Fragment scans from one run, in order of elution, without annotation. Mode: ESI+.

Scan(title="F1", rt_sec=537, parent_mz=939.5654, mz_values=np.array([567.2422,585.2412,611.2203,629.2383,630.2397,643.2518,661.2625,662.2645,663.2650,939.5641]), intensity_values=np.array([9.2,27.8,13.9,45.9,25.3,8.4,70.0,37.9,11.2,100.0]))

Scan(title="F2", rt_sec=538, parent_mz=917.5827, mz_values=np.array([579.2593,580.2644,621.2699,622.2737,638.2725,639.2813,640.2839,885.5596,899.5726,917.5814]), intensity_values=np.array([28.5,13.7,59.4,24.0,14.9,84.0,32.5,13.2,18.4,100.0]))

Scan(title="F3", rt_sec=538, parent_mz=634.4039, mz_values=np.array([224.1475,225.0577,239.0739,240.0773,352.1663,366.1806,367.1851,479.2704,631.5425,634.4036]), intensity_values=np.array([7.0,13.5,43.4,6.2,10.1,36.6,6.5,19.4,10.0,100.0]))

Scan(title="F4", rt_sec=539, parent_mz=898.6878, mz_values=np.array([531.2328,559.2314,563.2631,591.2587,592.2620,622.2799,623.2847,624.2883,869.5581,898.6895]), intensity_values=np.array([10.9,10.6,23.5,100.0,28.5,14.1,65.3,21.2,15.7,89.9]))

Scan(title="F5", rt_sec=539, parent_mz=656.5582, mz_values=np.array([181.0618,283.2504,297.2618,311.2844,360.2430,361.2471,653.5739,654.6015,654.6595,656.5589]), intensity_values=np.array([6.4,12.0,4.7,7.9,51.8,10.0,4.7,8.6,7.9,100.0]))

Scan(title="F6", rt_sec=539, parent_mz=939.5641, mz_values=np.array([514.2305,567.2355,585.2472,611.2246,629.2396,630.2421,661.2634,662.2645,663.2626,939.5649]), intensity_values=np.array([9.5,11.8,13.4,10.2,68.0,33.9,96.6,40.5,8.4,100.0]))

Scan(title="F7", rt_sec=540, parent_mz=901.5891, mz_values=np.array([531.2356,563.2635,591.2600,592.2623,622.2791,623.2859,624.2902,898.6898,899.6942,901.5862]), intensity_values=np.array([11.4,22.6,100.0,40.0,18.7,62.3,25.6,94.1,62.3,43.4]))

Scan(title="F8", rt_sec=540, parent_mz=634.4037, mz_values=np.array([224.1484,225.0574,239.0738,352.1658,366.1813,367.1857,479.2675,480.2734,631.5439,634.4034]), intensity_values=np.array([10.3,12.0,37.5,11.9,34.2,6.6,25.4,7.0,9.0,100.0]))

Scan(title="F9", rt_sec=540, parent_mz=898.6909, mz_values=np.array([531.2331,559.2312,563.2672,591.2593,592.2626,622.2793,623.2865,624.2918,869.5582,898.6891]), intensity_values=np.array([7.9,10.0,15.5,76.3,16.4,15.2,46.6,15.3,10.3,100.0]))

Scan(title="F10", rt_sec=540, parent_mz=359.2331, mz_values=np.array([359.1716,359.2321]), intensity_values=np.array([5.5,100.0]))

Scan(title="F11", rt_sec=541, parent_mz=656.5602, mz_values=np.array([283.2493,297.2661,311.2834,360.2424,361.2429,653.5831,654.5420,654.5924,654.6367,656.5590]), intensity_values=np.array([7.0,3.5,7.7,47.3,10.8,5.5,6.8,6.6,5.7,100.0]))

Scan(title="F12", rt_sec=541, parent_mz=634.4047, mz_values=np.array([224.1474,225.0572,239.0753,352.1649,366.1810,367.1849,479.2684,480.2712,631.5469,634.4045]), intensity_values=np.array([11.7,18.8,44.6,12.8,36.3,10.2,23.0,9.9,8.9,100.0]))

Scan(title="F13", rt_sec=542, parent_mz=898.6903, mz_values=np.array([262.1313,563.2640,591.2601,592.2653,602.3769,622.2791,623.2855,624.2880,869.5678,898.6904]), intensity_values=np.array([3.6,12.1,45.0,14.3,6.8,7.1,28.2,10.9,5.9,100.0]))

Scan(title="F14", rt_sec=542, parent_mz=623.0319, mz_values=np.array([331.9407,393.9644,413.9701,415.9681,455.9793,475.9895,477.9854,540.0026,558.0147,623.0319]), intensity_values=np.array([15.2,22.6,11.2,10.7,14.6,15.1,39.0,91.8,22.7,100.0]))

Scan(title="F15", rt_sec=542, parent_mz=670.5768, mz_values=np.array([283.2523,284.2536,311.2845,312.2865,372.2384,374.2591,375.2606,668.5599,668.6183,670.5746]), intensity_values=np.array([20.6,3.4,21.3,3.8,1.9,38.8,4.9,9.1,9.3,100.0]))

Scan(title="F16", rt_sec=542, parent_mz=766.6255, mz_values=np.array([106.0112,154.0389,158.9983,166.0402,167.0437,766.6234]), intensity_values=np.array([4.8,12.7,3.2,100.0,7.6,11.3]))

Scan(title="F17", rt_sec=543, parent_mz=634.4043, mz_values=np.array([224.1495,225.0582,239.0738,352.1646,366.1796,374.2595,479.2701,480.2737,631.5474,634.4050]), intensity_values=np.array([9.5,16.7,50.0,14.8,39.1,6.3,25.4,7.5,18.1,100.0]))

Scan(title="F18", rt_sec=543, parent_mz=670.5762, mz_values=np.array([167.0477,283.2505,284.2534,311.2845,312.2881,374.2593,375.2631,668.5596,668.6172,670.5764]), intensity_values=np.array([2.2,13.0,2.2,10.7,3.0,35.1,8.2,5.7,6.0,100.0]))

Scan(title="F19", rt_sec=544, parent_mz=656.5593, mz_values=np.array([283.2531,297.2715,311.2875,360.2433,361.2439,653.2980,654.5333,654.6011,654.6512,656.5603]), intensity_values=np.array([7.6,4.2,3.2,53.4,9.4,3.0,3.0,4.1,4.2,100.0]))

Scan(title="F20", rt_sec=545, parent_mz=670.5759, mz_values=np.array([167.0465,283.2506,284.2554,311.2834,312.2909,374.2597,375.2628,668.5593,668.6210,670.5753]), intensity_values=np.array([2.5,6.7,1.8,7.2,2.1,35.2,8.7,2.5,2.7,100.0]))

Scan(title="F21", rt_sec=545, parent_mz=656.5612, mz_values=np.array([221.0952,283.2495,360.2426,361.2484,369.1741,400.2826,653.5615,654.5522,654.6524,656.5583]), intensity_values=np.array([2.5,5.0,64.3,19.8,2.9,5.0,3.7,5.8,6.4,100.0]))

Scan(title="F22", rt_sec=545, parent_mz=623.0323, mz_values=np.array([393.9650,413.9698,415.9667,455.9840,475.9922,477.9857,540.0031,541.0040,558.0148,623.0316]), intensity_values=np.array([19.3,9.0,14.0,18.4,18.3,29.9,76.7,12.2,29.8,100.0]))

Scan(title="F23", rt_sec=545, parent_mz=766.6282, mz_values=np.array([81.0381,106.0112,149.1099,152.0224,154.0384,155.0408,159.0000,166.0398,167.0423,766.6308]), intensity_values=np.array([3.3,6.4,3.2,4.5,16.7,3.6,3.8,100.0,12.0,14.5]))

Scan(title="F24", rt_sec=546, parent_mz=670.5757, mz_values=np.array([167.0483,283.2519,311.2852,374.2593,375.2638,668.5602,668.6173,670.5750]), intensity_values=np.array([1.4,4.5,4.3,38.9,9.3,1.3,1.6,100.0]))

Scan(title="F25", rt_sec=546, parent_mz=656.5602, mz_values=np.array([120.0157,283.2509,284.2516,311.2853,360.2440,361.2454,653.6465,654.5375,654.6121,656.5591]), intensity_values=np.array([4.0,5.5,3.0,4.1,61.0,16.7,3.0,4.8,5.4,100.0]))

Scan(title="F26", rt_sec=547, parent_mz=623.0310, mz_values=np.array([393.9659,413.9665,415.9663,455.9836,475.9933,477.9852,540.0038,541.0087,558.0141,623.0325]), intensity_values=np.array([19.3,11.5,15.1,20.9,24.1,32.6,92.9,12.5,32.8,100.0]))

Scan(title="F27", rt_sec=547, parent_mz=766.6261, mz_values=np.array([81.0376,149.1100,154.0392,159.0016,166.0397,167.0436,685.5109,764.6024,766.6292]), intensity_values=np.array([3.6,3.2,11.4,4.4,100.0,4.2,3.5,3.8,10.5]))

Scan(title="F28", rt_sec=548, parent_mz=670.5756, mz_values=np.array([167.0467,248.1861,283.2514,311.2854,374.2589,375.2627,376.2694,668.6183,670.5756]), intensity_values=np.array([1.2,1.3,3.1,3.3,37.5,9.2,1.2,1.2,100.0]))

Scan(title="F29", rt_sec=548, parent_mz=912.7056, mz_values=np.array([552.2750,579.2598,580.2667,607.2538,621.2737,639.2818,640.2852,799.5499,885.5576,912.7061]), intensity_values=np.array([7.3,30.0,9.4,12.5,8.1,59.8,13.2,6.6,23.7,100.0]))

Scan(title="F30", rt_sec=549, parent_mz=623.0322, mz_values=np.array([351.9518,393.9662,413.9666,415.9682,455.9816,475.9887,477.9837,540.0067,558.0151,623.0330]), intensity_values=np.array([9.5,17.7,13.0,17.5,18.3,17.5,32.4,84.5,21.8,100.0]))

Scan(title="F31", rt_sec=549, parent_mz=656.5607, mz_values=np.array([297.2638,360.2421,361.2474,374.2566,400.2769,653.5764,654.5465,654.6016,654.6508,656.5606]), intensity_values=np.array([4.2,57.2,19.4,4.6,4.7,4.2,7.6,5.8,4.8,100.0]))

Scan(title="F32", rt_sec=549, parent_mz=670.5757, mz_values=np.array([167.0466,248.1845,283.2513,311.2842,374.2590,375.2631,376.2663,670.5755]), intensity_values=np.array([1.4,1.4,2.0,2.3,41.5,10.0,1.4,100.0]))

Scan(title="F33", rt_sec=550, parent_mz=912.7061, mz_values=np.array([262.1299,552.2712,579.2614,580.2624,607.2557,616.3912,639.2817,640.2853,885.5552,912.7064]), intensity_values=np.array([4.3,4.3,17.1,4.7,7.1,3.9,38.1,5.4,13.7,100.0]))

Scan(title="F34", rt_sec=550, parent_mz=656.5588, mz_values=np.array([197.0593,283.2530,297.2704,360.2430,361.2481,362.2430,654.5532,654.6031,654.6521,656.5603]), intensity_values=np.array([3.2,5.6,3.2,76.2,10.3,2.7,10.1,6.4,6.1,100.0]))

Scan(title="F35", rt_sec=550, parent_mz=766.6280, mz_values=np.array([106.0114,154.0385,158.9988,166.0402,167.0445,685.5327,764.6105,766.6284]), intensity_values=np.array([6.2,18.3,5.7,100.0,7.9,3.5,4.9,13.7]))

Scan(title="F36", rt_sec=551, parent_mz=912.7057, mz_values=np.array([262.1275,565.2492,579.2591,580.2640,607.2557,616.3943,639.2820,640.2819,885.5587,912.7053]), intensity_values=np.array([5.5,3.6,10.8,4.3,6.2,3.8,26.3,4.0,7.7,100.0]))

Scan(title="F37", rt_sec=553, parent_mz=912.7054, mz_values=np.array([262.1287,376.1998,503.3071,565.2440,579.2612,607.2529,616.3941,639.2818,885.5575,912.7054]), intensity_values=np.array([6.2,3.6,3.4,3.2,6.7,3.8,4.7,16.0,5.5,100.0]))

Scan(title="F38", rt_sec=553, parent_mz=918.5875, mz_values=np.array([565.2429,579.2601,580.2664,607.2546,639.2809,640.2844,885.5529,886.5615,914.7130,918.5849]), intensity_values=np.array([13.6,42.7,16.1,28.1,100.0,34.9,39.7,24.0,24.6,66.7]))

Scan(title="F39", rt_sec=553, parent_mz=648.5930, mz_values=np.array([142.0998,184.1499,195.1553,226.1997,227.2017,268.2498,269.2527,504.5078,505.5148,546.5569]), intensity_values=np.array([15.8,13.1,15.7,100.0,9.6,74.9,22.8,24.4,11.3,15.7]))

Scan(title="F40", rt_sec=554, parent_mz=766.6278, mz_values=np.array([101.0408,106.0115,121.0741,154.0378,159.0015,166.0392,167.0423,352.2755,685.5140,766.6221]), intensity_values=np.array([3.2,5.3,3.4,14.1,4.2,100.0,14.1,4.2,3.6,7.1]))

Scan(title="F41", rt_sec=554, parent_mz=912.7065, mz_values=np.array([262.1284,376.2029,503.3062,579.2603,607.2540,616.3945,639.2797,672.5209,885.5621,912.7053]), intensity_values=np.array([6.3,4.5,3.2,5.4,3.0,4.6,11.1,2.3,4.8,100.0]))

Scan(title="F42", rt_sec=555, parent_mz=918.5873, mz_values=np.array([565.2450,579.2591,580.2639,607.2562,639.2811,640.2850,885.5552,886.5586,914.7084,918.5869]), intensity_values=np.array([17.5,46.1,27.7,32.4,100.0,34.3,52.8,26.3,28.9,53.9]))

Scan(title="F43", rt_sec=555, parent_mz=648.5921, mz_values=np.array([142.0988,156.1172,212.1837,226.2003,227.2044,268.2501,269.2556,504.5091,546.5568,547.5591]), intensity_values=np.array([11.3,9.7,12.3,79.5,11.5,100.0,22.3,13.1,18.0,9.4]))

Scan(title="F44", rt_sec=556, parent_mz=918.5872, mz_values=np.array([579.2602,580.2638,607.2534,639.2825,640.2859,885.5579,886.5627,914.7098,915.7178,918.5863]), intensity_values=np.array([44.2,22.3,26.2,100.0,30.5,40.7,25.8,36.7,16.1,54.6]))

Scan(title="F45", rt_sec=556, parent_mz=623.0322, mz_values=np.array([393.9644,413.9720,415.9647,455.9825,475.9893,477.9857,540.0048,541.0056,558.0160,623.0319]), intensity_values=np.array([20.0,10.3,13.3,17.5,17.8,32.5,96.1,11.6,27.1,100.0]))

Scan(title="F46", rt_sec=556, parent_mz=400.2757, mz_values=np.array([130.0990,135.0529,400.2765]), intensity_values=np.array([2.9,3.2,100.0]))

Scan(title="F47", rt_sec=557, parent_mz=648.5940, mz_values=np.array([142.0992,156.1169,184.1498,198.1668,226.2001,227.2037,268.2505,269.2538,504.5094,546.5571]), intensity_values=np.array([10.0,8.4,9.7,8.5,64.9,12.0,100.0,21.0,15.9,13.4]))

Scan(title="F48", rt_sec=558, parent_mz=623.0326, mz_values=np.array([393.9647,413.9708,415.9675,455.9821,475.9909,477.9871,540.0054,541.0083,558.0162,623.0327]), intensity_values=np.array([21.3,15.5,13.6,18.6,21.9,34.1,99.1,11.6,30.5,100.0]))

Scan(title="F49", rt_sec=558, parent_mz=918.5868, mz_values=np.array([565.2479,579.2591,580.2635,607.2537,639.2818,640.2852,885.5557,886.5611,914.7098,918.5880]), intensity_values=np.array([18.0,56.1,25.1,35.0,100.0,45.2,54.6,28.1,34.3,73.8]))

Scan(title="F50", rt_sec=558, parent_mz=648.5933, mz_values=np.array([111.0878,142.0975,198.1665,212.1867,226.2009,268.2508,269.2542,504.5157,546.5597,547.5624]), intensity_values=np.array([6.0,7.6,10.2,7.5,51.3,100.0,23.3,10.6,12.0,8.2]))

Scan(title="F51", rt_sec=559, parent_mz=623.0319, mz_values=np.array([331.9442,393.9632,413.9698,415.9667,455.9823,475.9900,477.9866,540.0042,558.0164,623.0322]), intensity_values=np.array([10.8,16.7,12.5,11.5,17.8,21.8,31.9,97.6,26.9,100.0]))

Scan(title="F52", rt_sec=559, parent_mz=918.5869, mz_values=np.array([552.2698,579.2596,580.2631,607.2548,639.2817,640.2860,885.5568,886.5599,914.7111,918.5862]), intensity_values=np.array([16.5,54.6,23.9,42.6,100.0,38.0,56.8,26.2,39.0,66.5]))

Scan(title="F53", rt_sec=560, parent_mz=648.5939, mz_values=np.array([142.0992,156.1168,184.1494,212.1847,226.2003,227.2038,268.2503,269.2528,504.5124,546.5572]), intensity_values=np.array([7.9,7.8,7.5,10.8,43.5,13.0,100.0,15.8,10.3,13.4]))

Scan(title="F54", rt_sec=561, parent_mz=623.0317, mz_values=np.array([331.9443,393.9640,413.9712,415.9666,455.9848,475.9906,477.9856,540.0039,558.0145,623.0320]), intensity_values=np.array([11.2,20.0,13.5,13.2,16.2,19.1,36.1,91.0,28.8,100.0]))

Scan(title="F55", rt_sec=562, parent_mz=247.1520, mz_values=np.array([107.0327,124.0609,125.0635,148.0650,165.0933,189.0936]), intensity_values=np.array([8.1,100.0,11.6,20.8,6.7,4.5]))

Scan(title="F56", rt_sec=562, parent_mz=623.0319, mz_values=np.array([393.9637,413.9711,415.9660,455.9839,475.9896,477.9850,540.0045,541.0070,558.0159,623.0317]), intensity_values=np.array([20.6,14.2,12.7,20.0,18.5,35.9,98.0,11.3,27.2,100.0]))

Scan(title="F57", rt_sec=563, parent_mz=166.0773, mz_values=np.array([82.0333,83.0285,107.0318,123.0658,124.0609,125.0560,148.0593,164.0944,166.0738]), intensity_values=np.array([3.3,9.6,10.2,12.2,100.0,7.6,5.8,3.3,6.8]))

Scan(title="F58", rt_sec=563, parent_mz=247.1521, mz_values=np.array([83.0272,107.0329,113.9125,124.0614,125.0632,148.0637,165.0907,189.0920]), intensity_values=np.array([5.2,10.8,3.7,100.0,5.2,21.3,10.0,4.0]))

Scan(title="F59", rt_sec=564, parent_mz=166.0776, mz_values=np.array([65.9982,83.0283,107.0330,121.0609,122.0610,123.0653,124.0607,125.0543,148.0649,164.0974]), intensity_values=np.array([6.7,4.9,20.5,5.1,4.6,16.0,100.0,13.0,6.8,7.7]))

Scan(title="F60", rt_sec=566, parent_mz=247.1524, mz_values=np.array([83.0267,107.0308,124.0611,125.0630,146.0495,148.0639,149.0654,163.0775,165.0923,189.0930]), intensity_values=np.array([4.8,12.3,100.0,6.3,4.3,28.4,6.1,3.9,8.1,5.0]))

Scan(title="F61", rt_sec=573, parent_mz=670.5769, mz_values=np.array([226.9362,283.2506,284.2573,311.2837,312.2859,374.2572,375.2644,622.0249,668.6193,670.5740]), intensity_values=np.array([13.0,66.9,13.7,78.5,22.6,44.0,13.1,6.0,22.9,100.0]))

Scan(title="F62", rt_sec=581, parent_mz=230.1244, mz_values=np.array([65.9999,107.0321,118.9402,120.9365,124.0610,134.9369,148.0623,149.0598,189.0979,230.1248]), intensity_values=np.array([8.6,25.0,16.7,7.5,42.2,7.3,15.7,22.0,10.1,100.0]))

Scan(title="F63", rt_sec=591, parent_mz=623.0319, mz_values=np.array([331.9449,393.9642,413.9716,415.9664,455.9836,475.9897,477.9854,540.0042,558.0154,623.0317]), intensity_values=np.array([11.2,21.4,13.2,12.3,18.6,20.2,34.6,86.6,29.3,100.0]))

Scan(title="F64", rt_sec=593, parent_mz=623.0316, mz_values=np.array([331.9437,393.9640,413.9714,415.9668,455.9825,475.9905,477.9859,540.0042,558.0151,623.0311]), intensity_values=np.array([9.5,20.6,12.5,11.5,20.0,20.0,34.9,88.2,27.8,100.0]))

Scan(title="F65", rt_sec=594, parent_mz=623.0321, mz_values=np.array([393.9640,413.9713,415.9661,455.9831,475.9904,477.9861,540.0049,541.0076,558.0156,623.0322]), intensity_values=np.array([20.8,13.9,13.6,18.1,20.8,33.2,91.7,10.5,31.8,100.0]))

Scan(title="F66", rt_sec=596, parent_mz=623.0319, mz_values=np.array([393.9639,413.9708,415.9663,455.9832,475.9907,477.9865,540.0040,541.0065,558.0156,623.0314]), intensity_values=np.array([18.0,12.2,12.5,18.0,19.3,35.2,90.7,10.7,29.4,100.0]))

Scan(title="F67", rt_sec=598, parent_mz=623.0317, mz_values=np.array([331.9435,393.9641,413.9706,415.9665,455.9834,475.9898,477.9857,540.0045,558.0162,623.0317]), intensity_values=np.array([10.6,21.3,13.2,12.5,18.8,18.5,32.6,85.2,30.8,100.0]))

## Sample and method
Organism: Moorena bouillonii
MS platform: impact HD
Latitude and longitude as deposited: 10.57 N, 72.63 E
Setting: Lakshadweep Islands
Extract: dichloromethane-methanol (2:1)
Shrimp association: shrimp
Material: cyanobacterial biomass
Title: Moorena bouillonii extracts
